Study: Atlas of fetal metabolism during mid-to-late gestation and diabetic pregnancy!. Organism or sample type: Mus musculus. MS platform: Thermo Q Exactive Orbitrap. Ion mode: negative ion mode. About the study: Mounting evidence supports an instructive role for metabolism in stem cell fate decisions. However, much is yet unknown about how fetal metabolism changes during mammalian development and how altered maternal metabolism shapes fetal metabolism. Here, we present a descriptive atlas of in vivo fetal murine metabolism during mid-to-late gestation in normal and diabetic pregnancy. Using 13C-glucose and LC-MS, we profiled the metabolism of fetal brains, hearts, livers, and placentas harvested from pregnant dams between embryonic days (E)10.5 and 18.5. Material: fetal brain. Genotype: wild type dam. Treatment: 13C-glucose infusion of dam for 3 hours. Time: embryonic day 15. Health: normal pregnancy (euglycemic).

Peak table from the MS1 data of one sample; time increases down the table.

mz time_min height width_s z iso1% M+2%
138.9861 3.78 2.2e4 101 - - -
203.0315 3.78 1.7e4 19 - - -
381.0301 3.78 1.6e4 13 - - -
182.9876 3.83 9.3e4 82 - - -
216.0866 3.83 7.7e4 51 - - -
150.0216 3.83 4.6e4 41 - - -
340.0332 3.83 2.7e4 25 - - -
74.0231 3.83 2.4e4 29 - - -
166.0383 3.88 5.1e4 32 - - -
327.0840 3.88 2.8e4 32 - - -
163.0387 3.88 2.2e4 35 - - -
178.0166 3.94 2.3e5 35 - - -
92.0293 3.94 1.7e5 16 - - -
164.0475 3.94 6.4e4 22 - - -
170.0193 3.94 3.7e4 35 - - -
258.0783 3.94 3.6e4 19 - - -
338.0358 3.94 3.3e4 32 - - -
147.0648 3.94 3.3e4 47 - - -
169.0606 3.94 2.3e4 48 - - -
200.0021 3.94 2.0e4 111 - - -
240.1427 3.94 1.9e4 120 - - -
250.1440 3.94 1.7e4 79 - - -
124.0059 3.94 1.6e4 32 - - -
89.0285 3.99 2.3e5 38 1 14 -
90.0036 3.99 2.0e5 13 - - -
462.1717 3.99 1.4e5 29 - - -
147.0437 3.99 1.0e5 19 - - -
350.1083 3.99 9.8e4 38 - - -
296.0991 3.99 8.6e4 45 - - -
92.0395 3.99 7.5e4 38 - - -
106.9422 3.99 6.4e4 45 - - -
90.0207 3.99 4.2e4 29 - - -
103.9188 3.99 4.2e4 16 - - -
437.1500 3.99 4.1e4 25 - - -
327.0227 3.99 3.5e4 19 - - -
110.0344 3.99 3.2e4 48 - - -
279.0672 3.99 3.1e4 16 - - -
250.0747 3.99 2.5e4 41 - - -
230.9852 3.99 2.3e4 108 - - -
165.0677 3.99 2.3e4 19 - - -
